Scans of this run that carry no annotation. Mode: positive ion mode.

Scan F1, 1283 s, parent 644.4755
m/z 59.0500 intensiteit 4
m/z 89.0603 intensiteit 3
m/z 118.0866 intensiteit 8
m/z 162.1120 intensiteit 6
m/z 484.4236 intensiteit 4
m/z 541.4093 intensiteit 5
m/z 557.4076 intensiteit 100
m/z 558.4104 intensiteit 42
m/z 559.4135 intensiteit 9
m/z 570.4396 intensiteit 46
m/z 571.4416 intensiteit 22
m/z 572.4458 intensiteit 5
m/z 601.2582 intensiteit 3

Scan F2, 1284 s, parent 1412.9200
m/z 107.0858 intensiteit 4
m/z 123.0805 intensiteit 4
m/z 211.0938 intensiteit 6
m/z 247.1298 intensiteit 4
m/z 389.1928 intensiteit 6
m/z 391.2080 intensiteit 5
m/z 433.2190 intensiteit 6
m/z 477.3181 intensiteit 6
m/z 495.3285 intensiteit 100
m/z 496.3318 intensiteit 22
m/z 717.4538 intensiteit 49
m/z 718.4569 intensiteit 18
m/z 719.4680 intensiteit 23
m/z 720.4724 intensiteit 6

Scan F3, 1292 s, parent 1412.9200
m/z 107.0860 intensiteit 5
m/z 123.0806 intensiteit 5
m/z 211.0940 intensiteit 7
m/z 223.1686 intensiteit 5
m/z 389.1924 intensiteit 5
m/z 433.2180 intensiteit 5
m/z 477.3199 intensiteit 5
m/z 495.3289 intensiteit 100
m/z 496.3322 intensiteit 23
m/z 699.4446 intensiteit 5
m/z 717.4542 intensiteit 55
m/z 718.4575 intensiteit 22
m/z 719.4678 intensiteit 19
m/z 720.4758 intensiteit 4

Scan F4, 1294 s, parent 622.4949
m/z 109.0763 intensiteit 9
m/z 519.4305 intensiteit 100
m/z 520.4336 intensiteit 43
m/z 521.4374 intensiteit 8
m/z 578.5038 intensiteit 15
m/z 579.5074 intensiteit 7

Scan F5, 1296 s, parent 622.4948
m/z 107.0607 intensiteit 4
m/z 109.0763 intensiteit 10
m/z 114.0663 intensiteit 3
m/z 519.4304 intensiteit 100
m/z 520.4337 intensiteit 46
m/z 521.4365 intensiteit 10
m/z 578.5040 intensiteit 16
m/z 579.5065 intensiteit 8

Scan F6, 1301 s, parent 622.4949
m/z 107.0607 intensiteit 3
m/z 109.0763 intensiteit 10
m/z 184.0734 intensiteit 3
m/z 519.4304 intensiteit 100
m/z 520.4337 intensiteit 45
m/z 521.4373 intensiteit 8
m/z 578.5039 intensiteit 18
m/z 579.5064 intensiteit 9

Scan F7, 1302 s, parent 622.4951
m/z 95.0609 intensiteit 3
m/z 107.0608 intensiteit 4
m/z 109.0763 intensiteit 11
m/z 519.4305 intensiteit 100
m/z 520.4337 intensiteit 57
m/z 521.4373 intensiteit 12
m/z 578.5046 intensiteit 14
m/z 579.5068 intensiteit 9

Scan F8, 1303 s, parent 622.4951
m/z 107.0607 intensiteit 4
m/z 109.0764 intensiteit 10
m/z 519.4305 intensiteit 100
m/z 520.4337 intensiteit 49
m/z 521.4365 intensiteit 10
m/z 578.5042 intensiteit 16
m/z 579.5078 intensiteit 8

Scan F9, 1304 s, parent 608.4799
m/z 86.0969 intensiteit 3
m/z 104.1071 intensiteit 4
m/z 109.0763 intensiteit 9
m/z 184.0735 intensiteit 24
m/z 505.4145 intensiteit 100
m/z 506.4177 intensiteit 42
m/z 507.4228 intensiteit 5
m/z 531.2369 intensiteit 4
m/z 564.4879 intensiteit 17
m/z 565.4908 intensiteit 6

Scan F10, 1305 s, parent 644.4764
m/z 50.9650 intensiteit 4
m/z 87.8873 intensiteit 5
m/z 125.0436 intensiteit 4
m/z 184.0728 intensiteit 22
m/z 207.0344 intensiteit 5
m/z 379.1446 intensiteit 5
m/z 419.2224 intensiteit 5
m/z 557.4076 intensiteit 100
m/z 558.4129 intensiteit 46
m/z 570.4401 intensiteit 49
m/z 571.4410 intensiteit 18

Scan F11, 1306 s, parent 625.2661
m/z 107.0605 intensiteit 4
m/z 109.0763 intensiteit 11
m/z 114.0664 intensiteit 4
m/z 185.0982 intensiteit 5
m/z 186.1235 intensiteit 4
m/z 519.4304 intensiteit 42
m/z 520.4337 intensiteit 100
m/z 521.4371 intensiteit 25
m/z 522.4395 intensiteit 5
m/z 578.5023 intensiteit 8
m/z 579.5067 intensiteit 16
m/z 580.5109 intensiteit 3
m/z 582.4069 intensiteit 3

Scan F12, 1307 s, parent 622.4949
m/z 109.0763 intensiteit 9
m/z 519.4304 intensiteit 100
m/z 520.4333 intensiteit 40
m/z 521.4362 intensiteit 8
m/z 578.5037 intensiteit 15
m/z 579.5074 intensiteit 7

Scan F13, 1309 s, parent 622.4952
m/z 109.0764 intensiteit 11
m/z 519.4304 intensiteit 100
m/z 520.4337 intensiteit 43
m/z 521.4373 intensiteit 11
m/z 578.5039 intensiteit 16
m/z 579.5077 intensiteit 8

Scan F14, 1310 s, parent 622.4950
m/z 95.0609 intensiteit 4
m/z 107.0609 intensiteit 5
m/z 109.0763 intensiteit 11
m/z 519.4308 intensiteit 100
m/z 520.4339 intensiteit 53
m/z 521.4374 intensiteit 13
m/z 578.5045 intensiteit 13
m/z 579.5078 intensiteit 9

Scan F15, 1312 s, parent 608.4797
m/z 86.0971 intensiteit 4
m/z 92.1123 intensiteit 7
m/z 109.0762 intensiteit 5
m/z 184.0735 intensiteit 30
m/z 505.4149 intensiteit 100
m/z 506.4174 intensiteit 36
m/z 507.4221 intensiteit 3
m/z 564.4875 intensiteit 19
m/z 565.4929 intensiteit 9

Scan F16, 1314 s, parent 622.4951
m/z 109.0763 intensiteit 10
m/z 519.4305 intensiteit 100
m/z 520.4337 intensiteit 44
m/z 521.4379 intensiteit 6
m/z 578.5039 intensiteit 17
m/z 579.5076 intensiteit 7

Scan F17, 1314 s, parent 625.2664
m/z 92.1123 intensiteit 4
m/z 109.0765 intensiteit 11
m/z 185.0978 intensiteit 7
m/z 519.4305 intensiteit 54
m/z 520.4337 intensiteit 100
m/z 521.4368 intensiteit 23
m/z 578.5009 intensiteit 5
m/z 579.5076 intensiteit 17
m/z 580.5096 intensiteit 5

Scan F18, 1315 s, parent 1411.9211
m/z 102.9782 intensiteit 4
m/z 105.9368 intensiteit 4
m/z 107.8541 intensiteit 4
m/z 366.4055 intensiteit 5
m/z 389.1941 intensiteit 5
m/z 433.2249 intensiteit 5
m/z 485.2858 intensiteit 5
m/z 495.3292 intensiteit 100
m/z 496.3328 intensiteit 36
m/z 699.4446 intensiteit 6
m/z 717.4556 intensiteit 74
m/z 718.4609 intensiteit 34
m/z 719.4626 intensiteit 17
m/z 1085.3633 intensiteit 5

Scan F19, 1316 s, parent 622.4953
m/z 109.0763 intensiteit 11
m/z 519.4304 intensiteit 100
m/z 520.4335 intensiteit 51
m/z 521.4380 intensiteit 10
m/z 578.5031 intensiteit 15
m/z 579.5092 intensiteit 8

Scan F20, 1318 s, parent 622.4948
m/z 92.1133 intensiteit 3
m/z 107.0605 intensiteit 4
m/z 109.0763 intensiteit 10
m/z 184.0737 intensiteit 3
m/z 519.4306 intensiteit 100
m/z 520.4339 intensiteit 57
m/z 521.4361 intensiteit 12
m/z 578.5018 intensiteit 13
m/z 579.5071 intensiteit 8

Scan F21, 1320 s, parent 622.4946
m/z 109.0764 intensiteit 8
m/z 184.0733 intensiteit 3
m/z 519.4308 intensiteit 100
m/z 520.4338 intensiteit 37
m/z 521.4376 intensiteit 7
m/z 578.5048 intensiteit 17
m/z 579.5075 intensiteit 7

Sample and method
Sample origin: Theonella swinhoei
Mass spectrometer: Q Exactive
Preparation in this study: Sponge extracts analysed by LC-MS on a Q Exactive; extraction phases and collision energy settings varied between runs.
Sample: material: sponge tissue
Study: Theonella swinhoei (white chemotype)
